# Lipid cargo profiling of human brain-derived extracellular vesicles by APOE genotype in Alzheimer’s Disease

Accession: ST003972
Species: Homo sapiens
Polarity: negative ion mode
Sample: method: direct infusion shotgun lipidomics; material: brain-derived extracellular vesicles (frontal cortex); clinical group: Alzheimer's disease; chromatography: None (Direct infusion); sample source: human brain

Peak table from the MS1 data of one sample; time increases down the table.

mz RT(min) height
829.582 1.52 3.9e4
810.495 1.53 6.1e4
807.554 1.53 5.6e4
704.380 1.53 5.0e4
797.519 1.53 4.3e4
742.500 1.53 4.3e4
872.533 1.55 6.2e4
896.495 1.55 5.5e4
682.396 1.55 4.7e4
852.507 1.56 7.5e4
692.380 1.56 5.8e4
657.580 1.56 5.7e4
631.546 1.56 5.1e4
647.467 1.56 4.2e4
590.348 1.56 4.0e4
776.525 1.56 3.9e4
860.535 1.57 6.0e4
875.614 1.57 5.0e4
881.522 1.57 4.8e4
861.664 1.57 4.5e4
779.581 1.57 4.4e4
632.358 1.57 4.3e4
847.665 1.57 4.0e4
863.615 1.58 5.8e4
662.369 1.58 4.2e4
906.663 1.58 3.9e4
692.416 1.58 3.7e4
763.571 1.59 4.7e4
648.390 1.60 4.3e4
692.945 1.60 6.4e4
580.273 1.61 5.1e4
792.939 1.62 7.4e4
779.545 1.62 6.3e4
622.337 1.62 6.2e4
630.209 1.62 5.8e4
584.301 1.62 5.6e4
854.557 1.62 5.5e4
940.833 1.62 5.3e4
793.506 1.62 5.3e4
860.596 1.62 5.0e4
601.462 1.62 4.3e4
741.491 1.62 4.1e4
829.545 1.62 4.1e4
859.521 1.62 4.1e4
671.597 1.62 3.8e4
618.343 1.62 3.7e4
727.476 1.63 7.2e4
604.517 1.63 7.1e4
659.540 1.63 7.0e4
583.289 1.63 6.7e4
668.577 1.63 6.2e4
805.524 1.63 5.9e4
828.505 1.63 5.7e4
799.534 1.63 5.6e4
788.584 1.63 5.6e4
825.582 1.63 4.9e4
726.483 1.63 4.9e4
814.599 1.63 4.8e4
968.946 1.63 4.4e4
808.529 1.64 5.6e4
578.348 1.64 5.4e4
892.932 1.65 5.7e4
842.936 1.65 5.4e4
709.946 1.65 5.3e4
556.342 1.65 4.8e4
682.509 1.65 4.3e4
632.358 1.66 4.1e4
867.524 1.68 5.8e4
780.570 1.68 5.4e4
591.404 1.69 6.2e4
849.664 1.69 6.2e4
772.522 1.69 6.1e4
899.513 1.69 3.7e4
881.522 1.70 4.7e4
618.343 1.70 4.3e4
704.379 1.70 3.9e4
899.532 1.71 5.1e4
652.385 1.71 5.1e4
677.493 1.71 5.0e4
671.468 1.71 4.5e4
850.639 1.71 4.2e4
858.626 1.71 3.8e4
744.485 1.72 4.6e4
694.958 1.72 4.1e4
729.017 1.72 3.9e4
575.483 1.73 6.7e4
875.614 1.73 4.2e4
706.396 1.73 4.1e4
830.594 1.75 6.3e4
861.664 1.75 4.6e4
863.615 1.76 5.9e4
742.500 1.76 4.5e4
756.557 1.76 4.4e4
889.579 1.76 4.3e4
788.584 1.78 5.1e4
666.364 1.78 4.5e4
792.939 1.79 4.7e4
776.945 1.79 4.6e4
896.495 1.81 6.7e4
740.014 1.81 6.7e4
581.330 1.81 5.4e4
943.806 1.81 4.9e4
868.953 1.81 4.4e4
728.482 1.81 4.0e4
919.677 1.81 6.8e4
825.582 1.81 5.8e4
867.523 1.81 5.1e4
875.680 1.81 4.7e4
842.555 1.81 4.0e4
594.342 1.82 7.2e4
812.511 1.82 7.0e4
826.522 1.82 6.8e4
653.494 1.82 6.2e4
940.833 1.82 5.9e4
614.348 1.82 5.6e4
911.568 1.82 5.5e4
679.440 1.82 5.4e4
765.529 1.82 4.9e4
783.540 1.82 4.9e4
793.504 1.82 4.7e4
841.506 1.82 4.7e4
688.385 1.82 4.2e4
830.557 1.83 6.6e4
830.521 1.83 6.5e4
704.380 1.83 6.3e4
949.568 1.83 6.0e4
620.358 1.83 5.9e4
756.558 1.83 5.8e4
745.560 1.83 5.7e4
729.546 1.83 5.7e4
761.555 1.83 5.6e4
776.438 1.83 5.5e4
682.396 1.83 5.1e4
869.613 1.83 4.7e4
556.342 1.83 4.6e4
906.663 1.83 4.4e4
647.467 1.83 4.4e4
608.358 1.83 4.3e4
912.490 1.83 4.0e4
849.664 1.84 6.2e4
601.499 1.84 5.7e4
886.513 1.84 4.8e4
914.586 1.84 4.8e4
930.638 1.84 4.3e4
828.506 1.84 4.2e4
558.334 1.86 6.4e4
806.573 1.86 5.8e4
657.581 1.86 5.8e4
742.943 1.86 5.5e4
819.540 1.86 5.5e4
875.660 1.86 5.3e4
580.273 1.86 5.3e4
965.563 1.86 5.3e4
914.542 1.86 4.8e4
599.322 1.86 4.8e4
626.953 1.86 4.7e4
847.666 1.86 4.7e4
578.347 1.86 4.4e4
736.990 1.86 4.4e4
752.502 1.86 4.2e4
571.499 1.86 4.0e4
973.841 1.86 3.9e4
565.440 1.86 3.8e4
698.974 1.87 7.2e4
813.585 1.87 7.1e4
805.505 1.87 6.7e4
581.374 1.87 5.7e4
636.390 1.87 5.5e4
603.478 1.87 5.5e4
631.546 1.87 5.1e4
654.561 1.87 4.8e4
854.595 1.87 4.8e4
896.568 1.87 4.7e4
631.510 1.87 4.5e4
798.567 1.87 4.0e4
854.557 1.88 5.1e4
908.946 1.88 4.6e4
715.494 1.88 4.5e4
779.545 1.90 4.6e4
852.540 1.90 4.0e4
722.515 1.90 3.9e4
902.606 1.92 6.2e4
850.639 1.92 4.7e4
899.513 1.92 4.0e4
652.348 1.92 4.0e4
692.416 1.92 3.3e4
792.939 1.94 5.6e4
906.663 1.94 5.1e4
788.582 1.94 5.0e4
757.524 1.94 3.6e4
634.374 1.95 4.4e4
898.546 1.99 6.4e4
584.301 1.99 6.0e4
817.506 1.99 5.3e4
830.520 1.99 5.0e4
914.542 1.99 4.6e4
838.526 1.99 4.6e4
606.379 1.99 4.4e4
858.626 1.99 4.4e4
590.348 1.99 4.3e4
